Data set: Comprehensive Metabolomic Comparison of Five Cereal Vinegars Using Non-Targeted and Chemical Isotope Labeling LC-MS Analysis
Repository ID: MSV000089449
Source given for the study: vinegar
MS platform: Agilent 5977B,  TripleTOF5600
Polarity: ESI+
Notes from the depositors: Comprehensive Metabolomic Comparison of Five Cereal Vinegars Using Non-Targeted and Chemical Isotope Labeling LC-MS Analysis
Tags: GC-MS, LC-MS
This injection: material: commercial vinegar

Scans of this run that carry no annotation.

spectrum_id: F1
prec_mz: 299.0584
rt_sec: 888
mass: [55.059, 73.045, 250.991, 265.029, 267.016, 281.043, 283.047, 283.072]
i: [3, 31, 68, 20, 100, 38, 86, 7]

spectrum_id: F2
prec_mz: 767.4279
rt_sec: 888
mass: [129.067, 157.095, 169.132, 170.091, 181.061, 185.092, 197.130, 198.087, 199.077, 207.118, 225.120, 242.127, 284.156, 325.189, 328.221, 353.183, 395.172, 412.212, 415.255, 422.205, 440.202, 440.223, 502.233, 508.286, 509.279, 519.251, 519.286, 520.238, 537.264, 573.292, 608.340, 618.338, 636.333, 749.378, 749.427, 767.439]
i: [3, 3, 25, 2, 4, 6, 18, 7, 3, 3, 8, 4, 7, 3, 64, 25, 5, 17, 22, 37, 13, 23, 3, 3, 6, 29, 3, 4, 12, 5, 29, 9, 100, 10, 34, 40]

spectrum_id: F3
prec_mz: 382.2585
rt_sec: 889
mass: [143.088, 187.145, 263.171, 319.191, 337.193]
i: [4, 17, 15, 33, 100]

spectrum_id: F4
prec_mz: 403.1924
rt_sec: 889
mass: [70.065, 86.098, 152.037, 157.087, 262.086, 266.092, 276.034, 280.094, 292.090, 294.042, 295.074, 295.089, 296.063, 313.091, 323.655, 345.116, 346.655, 349.114, 367.062, 367.081, 374.149, 383.856, 385.065, 385.089, 388.201, 403.190]
i: [7, 16, 8, 3, 7, 7, 21, 5, 15, 36, 18, 27, 15, 70, 8, 4, 32, 8, 16, 47, 12, 8, 8, 100, 31, 47]

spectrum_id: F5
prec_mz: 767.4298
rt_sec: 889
mass: [70.068, 101.071, 169.133, 171.084, 185.093, 197.128, 198.087, 225.121, 250.124, 284.169, 295.133, 310.208, 325.194, 328.218, 353.181, 395.191, 404.204, 415.253, 422.203, 423.200, 440.193, 440.218, 491.272, 519.254, 525.320, 537.249, 537.275, 590.334, 608.320, 608.347, 618.330, 636.266, 636.334, 749.373, 749.422, 767.424]
i: [4, 4, 27, 3, 4, 23, 8, 7, 4, 6, 3, 6, 6, 57, 23, 5, 5, 15, 42, 5, 5, 20, 14, 18, 3, 6, 3, 4, 13, 14, 10, 4, 81, 11, 21, 100]

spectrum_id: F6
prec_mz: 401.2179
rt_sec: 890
mass: [86.100, 128.061, 130.062, 143.073, 153.025, 154.046, 158.098, 168.077, 170.045, 170.058, 185.106, 196.084, 198.127, 219.113, 227.106, 270.122, 283.132, 301.138, 355.143, 355.163, 355.187, 358.162]
i: [11, 10, 10, 29, 4, 32, 76, 16, 12, 32, 48, 30, 17, 5, 14, 20, 100, 5, 74, 40, 29, 9]

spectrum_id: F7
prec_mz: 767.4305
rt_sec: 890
mass: [70.070, 84.046, 157.094, 169.134, 183.147, 197.118, 197.130, 198.087, 211.136, 225.122, 231.161, 328.203, 328.224, 342.228, 353.175, 353.205, 395.184, 412.202, 412.234, 415.232, 415.255, 422.201, 440.193, 440.205, 440.222, 519.266, 523.253, 543.308, 591.313, 608.310, 608.333, 608.364, 636.339, 749.389, 749.432, 767.431]
i: [8, 7, 4, 29, 10, 9, 7, 7, 6, 5, 6, 6, 49, 6, 7, 10, 8, 4, 8, 6, 17, 35, 10, 6, 16, 38, 5, 10, 8, 5, 15, 11, 100, 40, 11, 61]

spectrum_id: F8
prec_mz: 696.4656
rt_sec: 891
mass: [86.100, 147.078, 199.178, 227.176, 229.156, 244.133, 295.233, 340.259, 425.334, 453.338, 696.469]
i: [3, 6, 35, 45, 4, 73, 2, 27, 6, 24, 100]

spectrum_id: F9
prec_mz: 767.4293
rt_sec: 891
mass: [169.129, 197.122, 197.134, 198.090, 328.222, 342.228, 353.180, 353.206, 415.237, 415.265, 422.219, 426.198, 519.260, 543.317, 608.342, 618.355, 636.307, 636.339, 749.380, 767.424]
i: [45, 6, 30, 17, 16, 24, 12, 16, 13, 9, 22, 9, 10, 10, 5, 43, 30, 100, 23, 62]

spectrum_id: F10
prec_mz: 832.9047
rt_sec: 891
mass: [141.066, 217.100, 272.151, 272.167, 359.213, 372.187, 400.175, 441.223, 508.241, 572.300, 590.288, 683.338, 683.375, 780.387, 830.295, 832.913]
i: [5, 7, 3, 7, 8, 4, 6, 2, 5, 5, 4, 11, 5, 8, 9, 100]

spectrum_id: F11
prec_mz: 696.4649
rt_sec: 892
mass: [86.100, 199.175, 227.166, 227.185, 244.130, 340.247, 340.268, 453.309, 453.342, 696.468]
i: [7, 21, 11, 17, 100, 10, 39, 8, 28, 10]

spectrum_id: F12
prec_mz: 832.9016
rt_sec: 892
mass: [120.089, 212.105, 341.019, 355.067, 442.221, 623.296, 779.379, 779.403, 780.390, 824.393, 832.902]
i: [1, 4, 2, 3, 7, 5, 19, 11, 17, 6, 100]

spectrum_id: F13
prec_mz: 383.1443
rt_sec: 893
mass: [160.020, 176.055, 182.064, 192.039, 203.036, 204.047, 216.034, 216.048, 217.055, 354.105, 354.128, 365.191]
i: [6, 28, 31, 19, 13, 100, 31, 58, 20, 54, 31, 70]

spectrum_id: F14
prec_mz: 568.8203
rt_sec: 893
mass: [70.066, 84.043, 84.050, 86.098, 101.075, 130.049, 147.077, 167.090, 169.128, 169.136, 171.083, 188.104, 195.078, 197.127, 198.095, 199.068, 225.126, 241.081, 242.147, 250.122, 257.122, 275.139, 284.146, 310.226, 353.188, 388.218, 395.182, 395.307, 412.207, 422.188, 422.212, 423.286, 423.315, 440.216, 440.305, 501.289]
i: [23, 28, 22, 16, 31, 29, 43, 14, 31, 11, 8, 23, 9, 45, 18, 9, 20, 36, 33, 10, 32, 25, 11, 19, 100, 36, 24, 17, 31, 13, 18, 18, 9, 14, 14, 34]

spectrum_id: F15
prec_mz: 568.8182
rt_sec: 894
mass: [70.067, 86.091, 101.068, 130.046, 130.057, 147.081, 169.128, 169.139, 171.070, 185.086, 197.118, 197.132, 198.086, 225.123, 240.077, 240.103, 257.117, 258.111, 275.132, 310.213, 412.210, 422.189, 440.215, 519.250, 537.264]
i: [13, 59, 5, 6, 12, 58, 31, 14, 7, 14, 7, 22, 30, 40, 8, 8, 59, 26, 18, 9, 32, 65, 100, 36, 12]

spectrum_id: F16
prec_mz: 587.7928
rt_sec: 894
mass: [315.670, 421.726, 500.756, 565.271, 579.277]
i: [11, 37, 40, 100, 66]

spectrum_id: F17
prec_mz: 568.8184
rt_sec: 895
mass: [70.068, 84.045, 86.100, 130.046, 147.073, 157.096, 169.124, 171.082, 197.125, 257.128, 353.179, 371.183, 440.231]
i: [4, 39, 20, 18, 39, 13, 7, 14, 33, 38, 50, 41, 100]

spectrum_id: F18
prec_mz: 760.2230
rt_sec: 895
mass: [341.013, 343.026, 431.095, 505.109, 760.225]
i: [4, 8, 9, 23, 100]

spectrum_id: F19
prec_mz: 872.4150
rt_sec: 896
mass: [212.102, 269.125, 311.166, 340.202, 368.189, 372.190, 416.198, 427.183, 429.218, 444.207, 470.229, 484.204, 501.229, 515.263, 595.293, 622.305, 631.263, 640.307, 648.294, 694.371, 711.398, 739.378, 854.387, 855.389, 872.407]
i: [7, 6, 2, 4, 3, 6, 6, 5, 5, 10, 2, 4, 10, 5, 3, 4, 3, 14, 12, 2, 2, 100, 3, 6, 43]

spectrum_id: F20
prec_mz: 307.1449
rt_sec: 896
mass: [74.023, 83.002, 91.051, 128.054, 129.070, 130.068, 143.072, 143.084, 144.083, 156.069, 166.060, 166.070, 167.072, 172.866, 202.077, 204.095, 217.077, 217.093, 218.092, 228.076, 230.099, 231.112, 232.111, 234.120, 234.132, 242.080, 242.098, 243.103, 244.115, 272.118, 290.122]
i: [3, 2, 8, 6, 10, 7, 2, 2, 3, 2, 3, 14, 16, 6, 8, 5, 2, 9, 19, 3, 34, 3, 13, 10, 12, 7, 13, 28, 100, 3, 39]

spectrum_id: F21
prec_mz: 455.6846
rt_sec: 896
mass: [70.070, 86.098, 179.069, 199.163, 199.179, 211.141, 227.189, 245.185, 291.118, 291.126, 317.113, 317.130, 317.154, 339.651, 357.120, 375.156, 410.685]
i: [14, 9, 3, 7, 16, 18, 21, 4, 12, 20, 8, 29, 12, 13, 9, 100, 30]

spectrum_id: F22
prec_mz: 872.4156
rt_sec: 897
mass: [184.108, 186.120, 212.100, 266.137, 266.156, 269.127, 283.188, 323.171, 340.206, 368.171, 368.203, 371.155, 372.207, 416.185, 427.179, 429.208, 444.208, 483.197, 484.193, 498.226, 501.219, 501.247, 612.312, 640.286, 640.315, 641.296, 648.272, 648.301, 648.329, 693.382, 711.368, 711.405, 739.369, 855.346, 855.404, 872.408]
i: [4, 3, 7, 2, 3, 8, 4, 4, 3, 3, 3, 3, 3, 8, 8, 7, 13, 3, 5, 4, 9, 4, 2, 3, 9, 3, 4, 6, 3, 3, 6, 2, 100, 5, 3, 15]

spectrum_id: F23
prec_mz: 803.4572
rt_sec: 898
mass: [802.953, 803.430, 803.468]
i: [23, 76, 100]

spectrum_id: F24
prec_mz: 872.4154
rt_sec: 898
mass: [120.081, 155.075, 212.106, 266.161, 311.177, 340.198, 368.180, 371.158, 372.187, 388.196, 416.168, 416.196, 427.187, 429.232, 444.203, 470.229, 484.180, 484.209, 487.261, 498.225, 501.236, 515.281, 595.279, 622.301, 640.315, 648.286, 648.300, 711.409, 739.318, 739.379, 740.350, 855.392, 872.411]
i: [3, 2, 12, 4, 6, 3, 2, 7, 2, 6, 2, 6, 8, 4, 12, 7, 3, 6, 3, 9, 10, 4, 4, 4, 14, 13, 4, 3, 2, 100, 4, 7, 53]

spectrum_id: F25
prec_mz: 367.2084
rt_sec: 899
mass: [120.081, 130.083, 137.060, 184.938, 307.851]
i: [100, 31, 11, 50, 16]

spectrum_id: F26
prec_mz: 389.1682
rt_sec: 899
mass: [59.054, 73.047, 74.048, 111.041, 129.054, 191.001, 194.115, 207.035, 227.179, 248.999, 249.979, 249.990, 250.959, 251.975, 267.005, 267.979, 268.002, 282.059, 356.046, 356.066, 356.078]
i: [7, 45, 11, 5, 20, 12, 24, 19, 53, 28, 21, 14, 49, 14, 14, 14, 100, 22, 25, 45, 17]

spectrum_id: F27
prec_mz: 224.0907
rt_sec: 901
mass: [55.938, 73.049, 118.924, 119.003, 120.009, 133.014, 134.015, 162.966, 163.975, 165.984, 176.983, 190.014, 190.023, 191.001, 191.012, 192.001, 207.033, 208.034]
i: [2, 3, 9, 6, 5, 3, 9, 5, 17, 13, 8, 3, 8, 9, 3, 91, 10, 100]

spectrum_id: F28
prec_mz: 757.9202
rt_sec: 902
mass: [147.067, 281.033, 281.050, 355.069]
i: [96, 100, 33, 37]

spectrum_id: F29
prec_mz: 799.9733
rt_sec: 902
mass: [57.038, 73.033, 73.068, 147.101, 147.111, 149.081, 163.039, 335.165, 555.262, 791.446]
i: [4, 10, 12, 26, 3, 7, 11, 21, 13, 100]

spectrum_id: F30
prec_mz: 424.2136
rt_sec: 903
mass: [117.070, 119.085, 121.102, 147.074, 149.137, 183.112, 229.164, 267.192, 285.195, 303.198, 424.218]
i: [5, 2, 4, 4, 4, 8, 6, 14, 3, 100, 16]

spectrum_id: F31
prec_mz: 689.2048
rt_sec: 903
mass: [344.027, 689.196]
i: [7, 100]

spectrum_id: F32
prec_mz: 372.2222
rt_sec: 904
mass: [73.049, 74.050, 86.099, 98.982, 111.048, 129.051, 133.011, 147.070, 148.064, 149.049, 178.956, 193.981, 195.127, 205.015, 207.029, 208.031, 222.937, 223.926, 223.937, 248.994, 249.983, 250.966, 251.971, 266.027, 266.993, 267.009, 268.000, 269.980, 281.035, 281.054, 282.058, 355.074, 355.107, 356.034, 356.060, 356.077]
i: [57, 13, 5, 9, 6, 4, 6, 4, 7, 7, 10, 7, 3, 4, 5, 9, 9, 6, 6, 13, 27, 46, 54, 16, 34, 43, 100, 9, 6, 12, 16, 7, 12, 7, 41, 15]

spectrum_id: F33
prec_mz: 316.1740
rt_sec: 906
mass: [119.072, 120.078, 131.051, 132.055, 140.917, 153.107, 158.080, 172.120, 190.121, 191.124, 208.034, 316.179]
i: [49, 41, 5, 11, 11, 12, 18, 6, 39, 97, 20, 100]

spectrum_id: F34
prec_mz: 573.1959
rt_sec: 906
mass: [279.065, 307.072, 336.080, 339.087, 347.117, 350.070, 350.090, 351.072, 351.096, 351.120, 365.092, 379.112, 380.143, 393.118, 393.139, 411.151, 573.202]
i: [11, 9, 15, 6, 9, 46, 15, 22, 3, 3, 3, 26, 39, 29, 23, 100, 41]

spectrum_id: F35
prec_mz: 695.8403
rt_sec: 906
mass: [70.065, 120.083, 161.107, 167.083, 207.119, 259.096, 272.177, 328.133, 339.207, 346.150, 359.202, 465.221, 487.247, 487.280, 550.225, 550.253, 600.320, 607.250, 666.281, 686.818, 694.252, 694.295]
i: [8, 99, 32, 13, 43, 24, 50, 18, 37, 37, 57, 43, 44, 100, 83, 35, 62, 12, 65, 99, 66, 53]

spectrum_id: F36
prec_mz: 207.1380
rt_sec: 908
mass: [56.965, 56.970, 77.039, 81.069, 91.051, 118.993, 133.097, 190.994, 207.135]
i: [4, 8, 14, 19, 38, 12, 6, 44, 100]

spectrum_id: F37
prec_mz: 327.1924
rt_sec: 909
mass: [77.036, 77.042, 80.978, 98.985, 152.060, 168.059, 168.099, 175.001, 215.018, 228.086, 233.037, 251.051]
i: [10, 8, 4, 100, 43, 8, 57, 19, 21, 9, 36, 19]

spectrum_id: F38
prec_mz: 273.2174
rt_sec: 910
mass: [69.072, 86.098, 160.133, 199.178]
i: [16, 100, 40, 3]

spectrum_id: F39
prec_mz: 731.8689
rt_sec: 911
mass: [86.096, 136.076, 183.111, 233.122, 244.090, 286.147, 303.177, 383.218, 393.209, 411.197, 411.227, 526.771, 549.328, 570.267, 570.297, 678.341, 722.848, 731.872]
i: [22, 11, 17, 15, 5, 22, 81, 13, 13, 13, 19, 95, 15, 15, 15, 100, 17, 78]

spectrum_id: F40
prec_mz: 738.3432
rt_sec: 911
mass: [335.218, 359.140, 421.186, 720.344, 738.348]
i: [24, 27, 6, 100, 23]
